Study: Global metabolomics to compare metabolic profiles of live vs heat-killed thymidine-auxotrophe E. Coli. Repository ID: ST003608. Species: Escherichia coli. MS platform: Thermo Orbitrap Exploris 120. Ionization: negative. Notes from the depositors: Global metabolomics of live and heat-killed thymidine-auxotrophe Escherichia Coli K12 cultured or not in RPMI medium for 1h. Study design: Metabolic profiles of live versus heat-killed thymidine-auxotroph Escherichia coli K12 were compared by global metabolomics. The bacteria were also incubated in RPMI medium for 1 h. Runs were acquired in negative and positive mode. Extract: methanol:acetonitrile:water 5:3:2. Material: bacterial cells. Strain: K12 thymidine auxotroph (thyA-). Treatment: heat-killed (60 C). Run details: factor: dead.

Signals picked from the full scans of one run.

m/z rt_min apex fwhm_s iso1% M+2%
157.087 1.75 1.4e5 10 - -
100.934 1.75 1.3e5 8 - -
231.160 1.75 8.4e4 2 - -
183.005 1.75 7.7e4 2 - -
209.095 1.75 6.6e4 1 - -
231.124 1.75 6.4e4 4 - -
212.979 1.75 5.4e5 2 - -
361.150 1.75 4.8e5 1 19 -
159.103 1.75 1.4e5 4 - -
287.150 1.75 1.4e5 3 - -
185.075 1.75 1.4e5 2 - -
187.010 1.75 1.2e5 3 - -
241.996 1.75 1.2e5 1 - -
213.015 1.75 1.0e5 2 - -
162.839 1.75 6.4e4 4 - -
244.997 1.75 5.0e4 3 - -
126.965 1.76 5.7e5 23 - -
183.103 1.76 2.5e5 4 15 -
201.026 1.76 1.4e5 65 - -
403.197 1.76 9.2e4 2 - -
213.880 1.76 8.2e4 4 - -
255.124 1.76 7.8e4 7 - -
275.150 1.76 7.5e4 7 - -
99.926 1.76 6.7e4 8 - -
177.903 1.76 6.0e4 4 - -
365.939 1.76 4.8e4 2 - -
236.971 1.76 5.1e5 71 - -
214.145 1.76 4.2e5 2 15 -
297.171 1.76 1.3e5 2 - -
295.122 1.76 9.5e4 1 - -
192.083 1.76 9.4e4 3 - -
461.167 1.76 9.2e4 1 - -
280.000 1.76 7.1e4 2 - -
135.902 1.76 5.6e4 4 - -
177.092 1.76 5.2e4 2 - -
207.106 1.77 4.8e5 1 - -
322.000 1.77 1.3e5 7 - -
262.033 1.77 8.5e4 9 - -
165.056 1.77 7.7e4 2 - -
359.974 1.77 5.6e4 2 - -
340.002 1.77 5.4e4 2 - -
213.113 1.77 1.1e5 6 - -
213.026 1.77 1.0e5 2 - -
211.098 1.77 8.5e4 10 - -
173.037 1.77 7.5e4 2 - -
187.885 1.77 5.4e4 8 - -
227.129 1.78 2.5e5 8 - -
257.139 1.78 1.5e5 4 - -
269.140 1.78 1.3e5 2 - -
273.134 1.78 1.1e5 4 - -
241.057 1.78 9.4e4 2 - -
157.069 1.78 9.2e4 4 - -
118.924 1.78 7.2e4 2 - -
229.108 1.78 7.2e4 10 - -
209.112 1.78 6.6e4 3 - -
85.029 1.78 3.1e5 2 - -
400.057 1.78 3.0e5 1 - -
386.042 1.78 2.6e5 2 - -
487.183 1.78 2.4e5 3 - -
383.044 1.78 2.3e5 3 - -
387.166 1.78 1.9e5 1 - -
385.044 1.78 1.6e5 2 - -
227.041 1.78 1.5e5 2 - -
234.064 1.78 1.5e5 2 - -
366.041 1.78 1.5e5 1 - -
497.188 1.78 1.3e5 1 - -
176.970 1.78 1.2e5 64 - -
201.077 1.78 1.2e5 4 - -
201.113 1.78 1.1e5 4 - -
79.774 1.78 1.0e5 1 - -
356.028 1.78 1.0e5 4 - -
373.150 1.78 9.7e4 3 - -
303.145 1.78 9.6e4 7 - -
186.122 1.78 8.8e4 2 - -
230.986 1.78 8.3e4 1 - -
161.046 1.78 8.2e4 4 - -
71.014 1.78 7.5e4 2 - -
144.923 1.78 7.2e4 8 - -
315.145 1.78 6.0e4 2 - -
213.150 1.78 5.7e4 1 - -
237.975 1.78 5.5e4 7 - -
236.096 1.78 4.8e5 1 - -
167.834 1.78 4.0e5 10 - -
185.082 1.78 3.4e5 4 - -
188.972 1.78 2.4e5 14 - -
70.780 1.78 2.3e5 2 - -
326.125 1.78 1.7e5 2 - -
325.075 1.78 1.7e5 3 - -
399.060 1.78 1.7e5 2 - -
290.028 1.78 1.3e5 5 - -
335.090 1.78 1.3e5 2 - -
127.040 1.78 1.2e5 4 - -
115.921 1.78 1.1e5 6 - -
259.119 1.78 1.1e5 3 - -
203.093 1.78 9.3e4 1 - -
85.785 1.78 8.7e4 1 - -
109.016 1.78 7.4e4 15 - -
351.106 1.78 7.3e4 1 - -
72.009 1.78 6.6e4 39 - -
541.229 1.78 6.5e4 1 - -
128.035 1.78 6.4e4 3 - -
145.051 1.78 5.7e4 5 - -
241.574 1.79 2.1e5 2 - -
115.040 1.79 2.0e5 17 - -
242.074 1.79 1.7e5 5 - -
247.072 1.79 1.5e5 2 - -
160.939 1.79 1.2e5 34 - -
483.164 1.79 1.0e5 1 - -
409.988 1.79 8.4e4 6 - -
377.085 1.79 8.4e4 2 - -
401.055 1.79 7.6e4 2 - -
169.831 1.79 6.7e4 5 - -
287.114 1.79 5.8e4 2 - -
189.077 1.79 4.5e5 1 - -
380.051 1.79 3.3e5 3 - -
101.024 1.79 2.9e5 18 - -
417.213 1.79 2.2e5 2 - -
175.080 1.79 2.0e5 3 - -
171.066 1.79 2.0e5 2 - -
355.018 1.79 1.8e5 3 - -
687.272 1.79 1.8e5 1 - -
236.977 1.79 1.1e5 18 - -
510.183 1.79 1.0e5 1 - -
199.098 1.79 1.0e5 6 - -
313.166 1.79 8.7e4 3 - -
321.083 1.79 7.9e4 2 - -
119.024 1.79 7.3e4 8 - -
269.249 1.79 7.0e4 4 - -
181.087 1.79 5.1e4 4 - -
126.965 1.80 7.4e5 4 - -
185.118 1.80 6.9e5 4 - -
300.043 1.80 5.5e5 4 - -
173.118 1.80 3.8e5 5 - -
87.009 1.80 3.4e5 4 - -
245.139 1.80 2.5e5 2 - -
190.859 1.80 2.0e5 2 - -
101.061 1.80 1.5e5 15 - -
289.129 1.80 1.4e5 2 - -
277.059 1.80 1.1e5 6 - -
317.124 1.80 9.7e4 4 - -
377.076 1.80 9.5e4 4 - -
330.974 1.80 8.5e4 5 - -
425.203 1.80 7.4e4 2 - -
483.152 1.80 7.3e4 2 - -
568.050 1.80 7.2e4 3 - -
497.167 1.80 5.7e5 2 25 -
363.060 1.80 2.5e5 4 - -
341.003 1.80 1.6e5 6 - -
367.032 1.80 1.5e5 4 - -
118.927 1.80 1.3e5 4 - -
408.990 1.80 1.1e5 5 - -
363.166 1.80 9.6e4 1 - -
172.106 1.80 9.3e4 6 - -
357.025 1.80 7.4e4 4 - -
243.071 1.80 7.2e4 2 - -
305.124 1.80 6.4e4 2 - -
257.103 1.81 4.3e5 4 16 -
149.061 1.81 3.6e5 4 - -
249.078 1.81 3.0e5 2 30 -
519.149 1.81 2.1e5 2 44 -
241.108 1.81 1.7e5 2 - -
80.002 1.81 1.4e5 41 - -
436.988 1.81 1.0e5 4 - -
381.048 1.81 9.1e4 6 - -
427.219 1.81 8.8e4 1 - -
352.205 1.81 8.4e4 2 - -
382.047 1.81 8.0e4 2 - -
209.085 1.81 7.2e4 2 - -
213.186 1.81 6.5e4 5 - -
76.970 1.81 6.4e4 5 - -
291.145 1.81 5.7e4 2 - -
71.271 1.81 5.5e4 5 - -
377.022 1.81 4.1e5 5 - -
301.041 1.81 3.8e5 5 - -
301.166 1.81 2.5e5 2 - -
242.078 1.81 2.2e5 5 - -
300.048 1.81 2.2e5 4 - -
317.161 1.81 1.7e5 2 - -
356.016 1.81 1.5e5 5 - -
351.052 1.81 1.4e5 6 - -
268.983 1.81 1.1e5 1 - -
225.113 1.81 1.0e5 7 - -
303.073 1.81 9.2e4 4 - -
223.101 1.81 8.0e4 2 - -
89.941 1.81 6.6e4 2 - -
387.202 1.81 5.9e4 2 - -
211.127 1.82 5.1e5 3 - -
445.138 1.82 2.1e5 5 - -
192.856 1.82 1.3e5 3 - -
434.991 1.82 1.1e5 4 - -
259.192 1.82 1.0e5 2 - -
142.020 1.82 9.3e4 9 - -
332.971 1.82 8.6e4 3 - -
73.029 1.82 8.3e4 6 - -
641.091 1.82 8.0e4 4 - -
431.229 1.82 5.2e5 2 26 -
302.073 1.82 5.2e5 6 - -
229.145 1.82 5.0e5 2 - -
255.088 1.82 4.3e5 2 24 -
278.051 1.82 3.9e5 6 - -
